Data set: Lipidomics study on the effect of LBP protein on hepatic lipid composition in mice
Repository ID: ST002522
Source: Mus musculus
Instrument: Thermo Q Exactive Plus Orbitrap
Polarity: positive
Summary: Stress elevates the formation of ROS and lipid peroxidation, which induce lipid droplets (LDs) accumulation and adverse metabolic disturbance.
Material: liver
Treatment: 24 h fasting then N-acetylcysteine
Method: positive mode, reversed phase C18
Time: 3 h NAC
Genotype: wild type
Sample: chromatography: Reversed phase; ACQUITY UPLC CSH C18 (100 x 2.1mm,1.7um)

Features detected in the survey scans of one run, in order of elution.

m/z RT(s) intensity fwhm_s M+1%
200.4015 633 1.1e6 6 -
741.5247 633 7.6e5 14 -
751.5600 633 7.5e5 14 -
822.5961 634 6.1e6 8 46
1564.1267 634 2.7e6 6 105
1538.1125 634 1.8e6 8 81
900.7994 634 1.6e6 33 -
888.6459 634 1.4e6 7 -
742.5367 634 1.3e6 27 -
676.5271 634 1.2e6 5 -
756.5522 634 8.6e5 14 -
1580.1617 634 8.0e5 9 -
873.7721 634 7.8e5 25 -
1540.1282 635 3.3e6 6 75
587.5032 635 1.0e6 6 -
643.4701 635 1.0e6 9 37
1570.1746 635 1.0e6 6 132
209.6544 635 8.4e5 7 -
650.5717 635 8.2e5 7 -
605.5131 635 7.8e5 7 -
848.7677 635 7.7e5 10 -
862.6301 636 1.1e7 7 52
860.6121 636 3.4e6 7 51
627.4958 636 3.2e6 8 50
629.5501 636 2.3e6 6 44
550.6277 636 1.1e6 6 -
731.6051 636 8.3e5 16 -
884.6125 636 8.1e5 6 -
871.6881 636 7.7e5 7 -
620.4885 637 9.0e6 4 41
848.6518 637 6.1e6 8 64
597.4119 637 4.9e6 6 35
1166.8796 637 1.9e6 4 86
1171.8357 637 1.4e6 4 -
613.3862 637 1.2e6 6 -
732.5532 638 1.5e7 8 48
712.2345 638 2.3e6 5 70
738.6013 638 1.3e6 6 51
578.5496 638 1.1e6 6 -
877.8032 638 1.0e6 23 -
903.8184 638 8.4e5 16 88
710.5710 640 1.5e7 7 56
702.5428 640 1.4e7 7 36
774.5400 640 6.2e6 6 44
1504.1081 640 5.4e6 5 86
1522.1163 640 2.5e6 6 79
715.5267 640 2.4e6 8 -
853.6776 640 1.5e6 6 52
742.6161 640 1.3e6 6 -
1546.1148 640 1.1e6 7 99
502.2923 640 9.9e5 6 -
612.5438 640 8.2e5 6 -
899.7877 640 8.1e5 24 -
731.4992 640 7.7e5 6 -
1534.1184 641 2.8e6 5 77
799.6388 641 2.3e6 8 -
804.5496 641 1.9e6 7 58
539.4449 641 1.2e6 8 57
1530.1287 641 1.2e6 7 92
624.5717 641 1.1e6 5 -
641.5488 641 8.7e5 6 -
864.6449 642 6.6e6 7 49
642.5814 642 3.2e6 6 55
794.6028 642 1.8e6 7 57
1178.7608 642 1.5e6 20 -
834.6366 642 9.8e5 7 76
821.6235 642 8.0e5 5 -
574.4819 643 3.0e6 6 49
601.4929 643 2.4e6 6 -
602.5167 643 1.9e6 6 -
283.2049 643 1.8e6 6 -
563.4633 643 9.5e5 4 -
595.4698 644 3.0e6 6 32
734.6046 644 9.0e5 7 -
541.4606 645 1.3e7 7 37
523.4502 645 1.2e7 7 44
648.5561 645 4.4e6 7 46
707.5016 645 3.8e6 6 57
267.2101 645 2.4e6 11 -
800.5573 645 1.3e6 8 51
1514.1493 645 1.1e6 4 106
618.5459 645 1.1e6 8 -
1470.9011 646 9.5e6 6 83
669.5451 646 8.9e6 6 47
714.6029 646 8.0e6 6 57
1487.9273 646 3.1e6 7 90
944.7017 646 2.8e6 6 54
807.6343 646 2.7e6 7 -
1524.1936 646 2.3e6 5 -
523.5079 646 2.2e6 6 -
389.3044 646 1.7e6 7 -
338.2761 646 1.5e6 8 -
651.5337 646 1.4e6 5 43
1492.8821 646 1.3e6 7 95
313.2728 648 1.4e7 6 20
617.5135 648 1.1e7 7 44
655.4696 648 4.7e6 8 34
850.6285 648 3.2e6 6 70
1550.2055 648 2.5e6 9 94
804.5891 648 1.3e6 9 -
569.4922 648 1.0e6 7 -
551.4807 648 8.5e5 7 -
918.6850 649 5.3e6 6 47
781.6214 649 5.2e6 7 45
361.2729 649 4.0e6 9 32
589.4799 649 3.2e6 6 40
704.5572 649 2.1e6 8 46
742.6102 649 2.0e6 7 51
287.2362 649 2.0e6 8 -
824.6526 649 1.7e6 8 -
269.2256 649 8.8e5 18 -
549.4864 649 8.8e5 11 -
643.5290 650 1.4e7 8 52
826.6297 650 7.8e6 6 56
584.5234 650 6.0e6 7 39
681.4843 650 5.4e6 9 44
672.5567 650 2.7e6 8 -
625.5179 650 2.3e6 7 45
1547.2451 650 1.5e6 6 -
1179.7641 650 1.0e6 22 -
339.2885 651 1.5e7 8 21
387.2883 651 2.0e6 9 -
1542.1787 651 1.4e6 7 -
808.6243 651 8.5e5 7 -
1576.2220 652 1.0e7 6 83
780.5903 652 4.6e6 6 -
826.5684 652 2.3e6 10 39
1454.1224 652 1.3e6 5 -
846.6694 652 8.0e5 5 -
1516.1623 653 1.4e6 11 91
788.2107 653 1.2e6 11 -
1546.1754 653 1.1e6 7 -
1204.7754 654 1.5e7 18 69
864.6454 654 1.2e7 8 65
1584.1908 654 3.1e6 4 75
822.6346 654 2.5e6 8 45
970.7152 654 2.1e6 5 87
766.5748 654 2.0e6 8 36
818.5646 654 1.9e6 6 -
1187.7489 655 8.7e6 16 -
202.9134 655 4.7e6 6 16
820.5820 655 4.5e6 5 70
734.6047 655 4.0e6 7 56
202.9195 655 3.6e6 6 -
203.1642 655 2.4e6 6 -
1599.2808 655 2.4e6 4 96
817.6799 655 1.9e6 6 50
203.1703 655 1.9e6 6 -
311.2573 655 1.8e6 9 -
764.5724 655 1.5e6 9 -
878.6119 655 1.4e6 5 -
736.5848 655 1.4e6 6 -
695.5608 655 9.4e5 4 65
770.5679 656 1.5e7 8 43
522.5968 656 5.9e6 5 31
1189.7541 656 2.2e6 20 -
803.6626 656 1.8e6 4 -
717.5419 656 1.5e6 5 -
860.6129 656 1.4e6 6 -
807.6362 658 2.0e6 5 -
780.6254 658 1.3e6 7 -
1170.7405 658 1.3e6 25 -
599.5027 659 4.6e6 24 44
812.6106 659 3.9e6 9 -
798.6344 659 2.0e6 8 62
872.6749 659 1.8e6 4 -
438.4659 659 9.0e5 5 -
844.6429 660 8.8e6 8 55
836.6118 660 6.3e6 8 42
203.6545 660 1.1e6 6 -
672.5562 661 1.0e7 6 55
1188.7514 661 4.9e6 22 -
890.6602 661 3.3e6 7 50
1169.7390 661 1.8e6 20 -
822.5989 661 1.8e6 5 65
677.5113 661 1.1e6 5 -
391.2833 661 8.1e5 12 -
538.5194 662 4.1e6 5 34
301.2155 662 2.9e6 6 -
1209.7297 662 1.3e6 20 -
267.2101 663 9.3e6 5 22
263.2365 663 5.7e6 9 18
610.2659 663 2.2e6 5 -
245.2258 663 2.0e6 11 -
339.2790 663 1.5e6 5 -
810.6350 663 1.4e6 5 -
730.5736 664 1.1e7 6 44
840.6461 664 9.6e6 7 48
698.5692 664 3.7e6 10 35
1181.0364 664 3.4e6 4 99
680.4785 664 2.8e6 18 -
530.5276 664 2.7e6 4 -
264.2680 664 1.9e6 5 -
282.2784 664 1.6e6 7 -
778.5724 665 1.1e7 6 42
846.6367 665 6.7e6 7 66
1234.0173 665 5.7e6 9 121
828.6461 665 2.3e6 9 -
774.5969 665 1.4e6 8 -
877.8041 665 9.6e5 12 -
720.5535 666 1.1e7 6 42
793.6120 666 2.1e6 8 70
807.6514 666 1.8e6 14 -
1207.0527 666 1.2e6 6 -
901.8012 666 9.8e5 57 -
780.6249 667 1.1e6 10 -
636.2674 668 3.0e6 6 -
282.9136 668 1.3e6 6 -
664.5850 669 1.3e7 14 45
754.5750 669 4.3e6 8 -
636.8564 669 2.9e6 10 -
301.2236 669 1.8e6 7 -
806.6501 672 3.3e6 15 -
685.5584 672 9.1e5 20 -
605.5505 673 5.1e6 6 46
1492.1291 673 5.1e6 5 92
665.5101 673 4.8e6 8 47
832.6649 673 4.5e6 10 60
822.5999 673 4.2e6 7 49
648.5544 673 3.6e6 5 52
717.5413 673 2.3e6 5 60
782.6491 673 1.5e6 3 -
787.6672 673 1.4e6 7 -
732.5993 673 1.4e6 5 -
847.6869 673 9.2e5 7 -
798.6331 673 8.9e5 6 -
269.2106 673 8.1e5 42 -
756.6331 674 6.7e6 7 53
592.5662 674 5.7e6 7 44
766.5734 674 3.4e6 7 49
874.6662 674 2.8e6 8 76
574.5544 674 2.5e6 6 54
778.6172 674 2.1e6 13 56
876.7992 674 1.5e6 40 -
614.5491 674 1.3e6 7 -
674.5700 674 1.3e6 6 -
896.7668 674 9.9e5 7 48
740.6214 674 9.2e5 3 -
796.5836 675 1.3e7 7 46
618.5821 675 8.9e6 7 43
600.5717 675 3.6e6 6 38
761.6515 675 3.2e6 7 42
641.5629 675 1.3e6 6 -
742.6332 675 1.1e6 4 -
1230.7896 675 7.9e5 13 -
714.6012 676 6.2e6 7 47
710.5925 676 5.9e6 6 50
645.5446 676 4.6e6 6 41
669.5420 676 2.9e6 7 36
707.5003 676 2.6e6 6 -
738.6251 676 1.9e6 6 -
627.5342 676 1.9e6 7 -
365.3043 676 1.5e6 7 -
1286.0460 676 1.1e6 6 -
781.5915 676 9.4e5 8 -
600.5073 676 8.4e5 10 -
387.2885 676 8.3e5 6 -
709.5020 676 7.8e5 8 -
523.4500 677 1.1e7 6 37
541.4605 677 1.1e7 5 40
586.5186 677 5.0e6 6 44
267.2101 677 2.9e6 7 20
824.6512 677 2.2e6 7 64
758.6115 677 1.6e6 7 -
898.7835 677 1.0e6 37 -
585.4980 677 9.6e5 3 -
715.5468 677 9.1e5 5 68
870.6312 677 7.7e5 8 57
1484.9170 678 1.5e7 6 78
1501.9436 678 4.4e6 6 80
1506.8985 678 2.7e6 7 81
764.5728 678 1.8e6 38 58
563.4426 678 1.5e6 6 47
269.2255 678 1.3e6 8 -
301.2297 678 8.6e5 12 -
776.6145 680 1.0e7 6 48
808.6634 680 5.6e6 6 54
676.5290 680 2.1e6 6 42
746.6038 680 1.8e6 9 49
830.6459 680 1.8e6 6 61
818.6400 680 1.6e6 8 62
1146.7722 680 1.2e6 6 87
659.5017 680 1.2e6 5 51
764.6360 680 9.4e5 10 52
821.6486 681 9.4e6 6 -
813.6819 681 8.1e6 6 49
644.5966 681 7.6e6 6 43
666.5775 681 2.7e6 6 50
736.6076 681 2.7e6 7 61
626.5868 681 2.3e6 6 41
990.7447 681 1.5e6 6 58
900.6823 681 1.3e6 7 64
853.6775 681 1.0e6 6 55
200.1643 681 8.4e5 5 -
741.5618 681 8.0e5 5 -
766.5351 681 7.9e5 33 -
932.7020 682 1.8e6 6 61
648.5555 683 1.1e7 6 43
653.5110 683 4.4e6 6 39
690.6021 683 4.1e6 6 50
772.6200 683 1.4e6 17 -
669.4849 683 8.4e5 6 -
805.6773 684 1.1e7 7 47
795.6340 684 7.5e6 6 44
683.5008 684 3.4e6 8 47
830.6049 684 3.3e6 6 56
674.5711 684 2.9e6 7 44
798.5948 684 2.1e6 16 -
598.5405 684 1.8e6 6 41
690.5663 684 1.5e6 5 46
363.2883 684 1.1e6 9 -
676.5855 684 9.6e5 6 -
827.6585 684 8.2e5 5 -
802.6304 685 1.5e7 10 50
822.6347 685 8.5e6 6 51
603.4951 685 2.9e6 6 37
841.6485 685 1.2e6 10 -
824.6094 685 9.4e5 22 55
768.5891 685 8.9e5 6 49
878.6597 685 8.7e5 6 57
679.5261 685 8.7e5 7 51
628.5376 685 8.0e5 10 -
644.5611 687 3.8e6 6 36
658.5767 687 2.2e6 5 49
826.5708 687 1.6e6 6 46
829.6809 687 1.4e6 9 47
579.4378 687 8.3e5 5 -
557.4555 687 8.2e5 6 -
866.6614 688 2.7e6 8 46
1175.8128 688 1.6e6 5 79
1197.7948 688 1.2e6 7 71
649.5170 688 1.0e6 6 60
645.4857 688 8.8e5 8 -
802.5714 688 8.6e5 7 -
668.6536 688 8.4e5 5 -
568.5653 689 6.6e6 7 39
825.6842 689 3.4e6 7 53
670.5771 689 2.3e6 5 38
852.6444 689 1.8e6 7 -
902.8140 689 1.2e6 38 -
590.5479 689 1.1e6 7 -
653.5493 689 1.0e6 5 -
639.4958 689 9.4e5 38 47
675.5320 689 9.1e5 5 -
770.6022 691 2.5e6 8 50
803.6666 691 2.0e6 6 61
1149.7970 692 1.1e6 5 78
1171.7812 692 8.1e5 5 -
850.6669 694 6.8e6 9 54
1134.7866 694 1.4e6 6 66
774.6341 696 1.2e7 8 47
707.5006 696 8.5e6 7 49
341.3042 696 5.0e6 6 25
717.5422 696 4.8e6 8 51
669.5448 696 3.8e6 5 48
740.6179 696 1.7e6 7 49
385.2726 696 1.2e6 5 15
844.6433 696 1.0e6 10 68
733.5153 696 9.1e5 8 49
796.6200 696 8.7e5 10 39
1206.7896 697 3.7e6 27 64
904.8279 697 7.6e5 37 -
818.6731 697 7.5e5 5 -
854.6608 697 7.5e5 13 -
806.6046 698 1.2e7 5 51
782.6048 698 3.2e6 7 44
645.4856 698 2.9e6 5 48
327.2886 698 2.0e6 5 -
846.6333 698 2.0e6 6 54
589.5184 698 1.8e6 5 39
1108.7700 698 1.7e6 5 57
798.6358 698 1.7e6 7 -
606.5820 698 1.3e6 7 -
916.6771 698 9.7e5 6 62
580.5655 700 9.9e6 6 41
622.6134 700 9.6e6 6 48
562.5549 700 4.8e6 6 38
602.5479 700 2.9e6 6 38
1189.7631 700 2.0e6 27 69
716.6177 701 6.4e6 6 46
786.2504 701 5.3e6 5 75
785.2315 701 4.3e6 5 -
709.5160 701 4.2e6 8 48
876.6829 701 3.3e6 9 60
671.5604 701 3.0e6 8 50
794.6421 701 1.1e6 11 -
799.2481 701 8.4e5 5 79
389.3042 701 7.5e5 8 -
655.5271 702 5.8e6 9 49
890.6610 702 1.4e6 7 60
671.5016 702 1.4e6 9 41
704.5560 702 1.3e6 5 37
787.2262 702 8.5e5 6 -
678.6030 702 8.0e5 9 60
586.5191 703 3.0e6 6 45
269.2258 705 5.8e6 8 21
541.4608 705 4.4e6 6 45
523.4502 705 4.3e6 6 40
828.6901 705 3.2e6 6 49
796.6649 705 1.5e6 5 48
